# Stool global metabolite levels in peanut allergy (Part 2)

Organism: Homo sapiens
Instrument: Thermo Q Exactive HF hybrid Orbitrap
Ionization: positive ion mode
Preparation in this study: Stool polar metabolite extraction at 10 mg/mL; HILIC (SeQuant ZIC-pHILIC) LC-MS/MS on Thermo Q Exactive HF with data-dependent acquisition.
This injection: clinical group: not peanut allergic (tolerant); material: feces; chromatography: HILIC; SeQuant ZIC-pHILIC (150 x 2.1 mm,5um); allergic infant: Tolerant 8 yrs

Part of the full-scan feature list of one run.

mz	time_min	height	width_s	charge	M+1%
130.113	7.88	5.4e5	14	-	-
322.141	7.88	4.6e5	16	-	-
167.082	7.88	4.1e5	14	-	-
206.045	7.88	3.6e5	14	-	-
244.117	7.88	2.9e5	30	-	-
271.130	7.88	2.7e5	14	-	-
289.119	7.88	2.6e5	12	-	-
107.874	7.88	2.5e5	14	-	-
258.207	7.88	2.4e5	9	-	-
227.104	7.88	2.3e5	19	-	-
220.117	7.91	8.7e5	20	-	-
182.093	7.91	6.2e5	17	-	-
203.103	7.91	4.4e5	24	-	-
253.131	7.91	4.3e5	19	-	-
271.128	7.91	4.1e5	18	-	-
253.128	7.91	4.1e5	13	-	-
174.076	7.91	4.0e5	15	-	-
208.008	7.91	3.7e5	16	-	-
216.085	7.91	3.4e5	22	-	-
300.128	7.91	3.1e5	16	-	-
269.113	7.91	3.1e5	12	-	-
144.066	7.91	2.8e5	15	-	-
112.051	7.91	2.6e5	21	-	-
303.156	7.91	2.6e5	7	-	-
348.175	7.91	2.4e5	12	-	-
337.138	7.91	2.2e5	8	-	-
167.057	7.91	1.8e5	17	-	-
324.112	7.94	6.7e5	16	-	-
227.127	7.94	5.5e5	15	-	-
188.092	7.94	5.3e5	18	-	-
200.092	7.94	5.2e5	22	-	-
322.138	7.94	4.8e5	20	-	-
290.172	7.94	4.7e5	15	-	-
244.156	7.94	4.1e5	16	-	-
144.982	7.94	3.8e5	47	-	-
209.129	7.94	3.0e5	19	-	-
230.101	7.94	3.0e5	9	-	-
335.180	7.94	2.9e5	13	-	-
214.108	7.94	2.6e5	12	-	-
251.104	7.94	2.4e5	14	-	-
314.134	7.94	2.4e5	10	-	-
259.176	7.94	2.4e5	10	-	-
188.129	7.94	2.4e5	10	-	-
163.133	7.94	2.3e5	10	-	-
214.070	7.94	2.1e5	7	-	-
129.102	7.94	1.8e5	19	-	-
199.108	7.94	1.6e5	14	-	-
408.168	7.97	7.8e5	16	1	35
227.129	7.97	7.1e5	18	-	-
569.272	7.97	6.7e5	13	1	35
269.089	7.97	5.9e5	16	-	-
438.177	7.97	5.8e5	13	-	-
320.180	7.97	5.7e5	10	-	-
290.169	7.97	5.1e5	11	-	-
323.122	7.97	3.7e5	8	-	-
244.153	7.97	3.2e5	14	-	-
523.234	7.97	2.9e5	15	-	-
84.045	7.97	2.5e5	10	-	-
171.076	7.97	2.4e5	17	-	-
251.102	7.97	2.2e5	41	-	-
212.037	7.97	1.8e5	10	-	-
240.097	7.97	1.7e5	9	-	-
460.160	7.97	1.6e5	8	-	-
400.185	8.00	8.0e5	13	-	-
324.109	8.00	6.8e5	18	-	-
438.181	8.00	5.9e5	13	-	-
86.083	8.00	5.3e5	13	-	-
130.114	8.00	3.0e5	15	-	-
255.133	8.00	2.8e5	18	-	-
209.116	8.00	2.7e5	10	-	-
117.055	8.00	2.6e5	13	-	-
104.071	8.00	2.5e5	13	-	-
332.208	8.00	2.4e5	12	-	-
132.066	8.00	2.4e5	8	-	-
132.124	8.00	2.3e5	10	-	-
132.161	8.00	2.2e5	13	-	-
456.207	8.00	2.1e5	8	-	-
132.043	8.00	1.7e5	13	-	-
522.236	8.03	8.5e5	16	1	27
408.163	8.03	8.3e5	15	1	32
269.086	8.03	6.8e5	16	-	-
220.119	8.03	5.7e5	16	-	-
320.183	8.03	4.4e5	10	-	-
138.116	8.03	4.0e5	11	-	-
72.081	8.03	3.9e5	8	-	-
152.056	8.03	3.7e5	10	-	-
114.092	8.03	3.6e5	26	-	-
239.104	8.03	3.0e5	21	-	-
160.576	8.03	2.4e5	10	-	-
212.038	8.03	2.1e5	11	-	-
245.149	8.03	2.0e5	28	-	-
263.195	8.03	1.9e5	10	-	-
214.072	8.03	1.8e5	15	-	-
403.196	8.03	1.7e5	6	-	-
87.094	8.03	1.6e5	11	-	-
400.180	8.05	7.8e5	14	-	-
200.093	8.05	5.6e5	14	-	-
131.770	8.05	3.2e5	13	-	-
323.125	8.05	3.2e5	16	-	-
215.140	8.05	2.7e5	19	-	-
